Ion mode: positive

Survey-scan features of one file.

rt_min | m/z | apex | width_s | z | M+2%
18.19 | 112.013 | 2.5e1 | 3 | - | -
18.19 | 597.625 | 1.2e1 | 4 | - | -
18.19 | 118.946 | 1.0e1 | 3 | - | -
18.19 | 271.901 | 9.1e0 | 4 | - | -
18.21 | 158.002 | 1.2e1 | 5 | - | -
18.21 | 451.782 | 1.0e1 | 3 | - | -
18.21 | 304.893 | 2.9e1 | 10 | - | -
18.22 | 263.866 | 3.9e1 | 20 | - | -
18.23 | 140.992 | 1.0e1 | 4 | - | -
18.25 | 157.969 | 7.1e0 | 6 | - | -
18.27 | 131.929 | 1.1e1 | 6 | - | -
18.27 | 241.884 | 3.3e1 | 3 | - | -
18.27 | 118.946 | 2.3e1 | 3 | - | -
18.27 | 171.997 | 1.6e1 | 2 | - | -
18.28 | 112.960 | 2.2e1 | 3 | - | -
18.28 | 201.003 | 2.0e1 | 8 | - | -
18.28 | 108.966 | 9.1e0 | 5 | - | -
18.29 | 363.792 | 3.1e1 | 9 | - | -
18.29 | 126.966 | 1.5e1 | 4 | - | -
18.29 | 409.796 | 1.4e1 | 5 | - | -
18.29 | 480.713 | 1.3e1 | 3 | - | -
18.29 | 138.987 | 1.2e1 | 5 | - | -
18.30 | 244.873 | 1.8e1 | 3 | - | -
18.31 | 291.867 | 1.1e1 | 3 | - | -
18.32 | 185.986 | 2.0e1 | 3 | - | -
18.32 | 275.891 | 1.7e1 | 7 | - | -
18.32 | 154.999 | 4.4e1 | 6 | - | -
18.32 | 111.021 | 2.0e1 | 3 | - | -
18.32 | 193.924 | 1.5e1 | 4 | - | -
18.33 | 287.893 | 4.3e1 | 6 | - | -
18.34 | 145.930 | 3.5e1 | 5 | - | -
18.35 | 144.981 | 1.4e1 | 4 | - | -
18.36 | 111.970 | 3.9e1 | 7 | - | -
18.36 | 111.020 | 2.0e1 | 4 | - | -
18.37 | 408.781 | 2.9e1 | 5 | - | -
18.38 | 107.953 | 1.4e1 | 6 | - | -
18.38 | 241.886 | 2.1e1 | 4 | - | -
18.39 | 159.967 | 5.0e1 | 7 | - | -
18.39 | 154.973 | 2.3e1 | 5 | - | -
18.39 | 361.796 | 7.1e0 | 4 | - | -
18.40 | 102.091 | 1.7e1 | 9 | - | -
18.40 | 146.946 | 1.3e1 | 4 | - | -
18.40 | 253.858 | 8.1e0 | 7 | - | -
18.41 | 512.827 | 1.2e1 | 5 | - | -
18.42 | 149.957 | 1.0e1 | 3 | - | -
18.43 | 111.016 | 1.3e1 | 4 | - | -
18.43 | 125.963 | 7.1e0 | 2 | - | -
18.43 | 135.945 | 2.4e1 | 5 | - | -
18.43 | 100.931 | 1.5e1 | 6 | - | -
18.44 | 276.902 | 1.3e1 | 4 | - | -
18.44 | 236.942 | 8.4e0 | 7 | - | -
18.45 | 111.968 | 2.4e1 | 3 | - | -
18.47 | 142.963 | 4.5e1 | 7 | - | -
18.47 | 161.961 | 6.4e0 | 4 | - | -
18.49 | 139.027 | 8.1e0 | 3 | - | -
18.50 | 115.968 | 1.7e1 | 7 | - | -
18.50 | 102.093 | 1.6e1 | 6 | - | -
18.50 | 406.786 | 8.1e0 | 5 | - | -
18.50 | 138.968 | 6.4e0 | 6 | - | -
18.51 | 143.962 | 3.6e1 | 5 | - | -
18.51 | 100.933 | 2.7e1 | 21 | - | -
18.51 | 276.896 | 1.1e1 | 6 | - | -
18.51 | 154.965 | 1.1e1 | 3 | - | -
18.52 | 361.800 | 7.1e0 | 3 | - | -
18.53 | 117.935 | 4.8e1 | 11 | - | -
18.53 | 139.967 | 4.2e1 | 5 | - | -
18.54 | 111.970 | 1.8e1 | 6 | - | -
18.54 | 140.961 | 1.3e1 | 6 | - | -
18.54 | 244.870 | 8.1e0 | 4 | - | -
18.55 | 145.930 | 3.9e1 | 8 | - | -
18.55 | 107.949 | 1.2e1 | 5 | - | -
18.55 | 512.812 | 1.0e1 | 6 | - | -
18.57 | 143.959 | 3.8e1 | 8 | - | -
18.58 | 186.960 | 3.4e1 | 3 | - | -
18.58 | 242.886 | 8.9e0 | 5 | - | -
18.59 | 142.960 | 3.8e1 | 5 | - | -
18.59 | 102.096 | 1.6e1 | 5 | - | -
18.59 | 185.986 | 1.6e1 | 9 | - | -
18.60 | 159.971 | 2.8e1 | 7 | - | -
18.60 | 154.966 | 9.1e0 | 4 | - | -
18.61 | 235.868 | 1.6e1 | 9 | - | -
18.61 | 262.861 | 1.4e1 | 4 | - | -
18.65 | 142.964 | 3.5e1 | 9 | - | -
18.65 | 146.941 | 2.8e1 | 5 | - | -
18.65 | 111.977 | 1.4e1 | 5 | - | -
18.66 | 139.962 | 3.7e1 | 14 | - | -
18.67 | 112.963 | 1.0e1 | 4 | - | -
18.68 | 114.972 | 1.8e1 | 6 | - | -
18.68 | 253.838 | 6.9e0 | 5 | - | -
18.69 | 128.954 | 4.3e1 | 7 | 1 | -
18.69 | 156.964 | 9.1e0 | 9 | - | -
18.70 | 186.960 | 4.0e1 | 4 | - | -
18.70 | 160.983 | 8.8e0 | 3 | - | -
18.71 | 363.785 | 1.2e1 | 4 | - | -
18.72 | 114.967 | 2.0e1 | 4 | - | -
18.72 | 408.790 | 1.9e1 | 6 | - | -
18.72 | 140.992 | 8.1e0 | 3 | - | -
18.73 | 102.093 | 1.8e1 | 11 | - | -
18.74 | 143.961 | 3.8e1 | 4 | - | -
18.74 | 154.999 | 2.3e1 | 8 | - | -
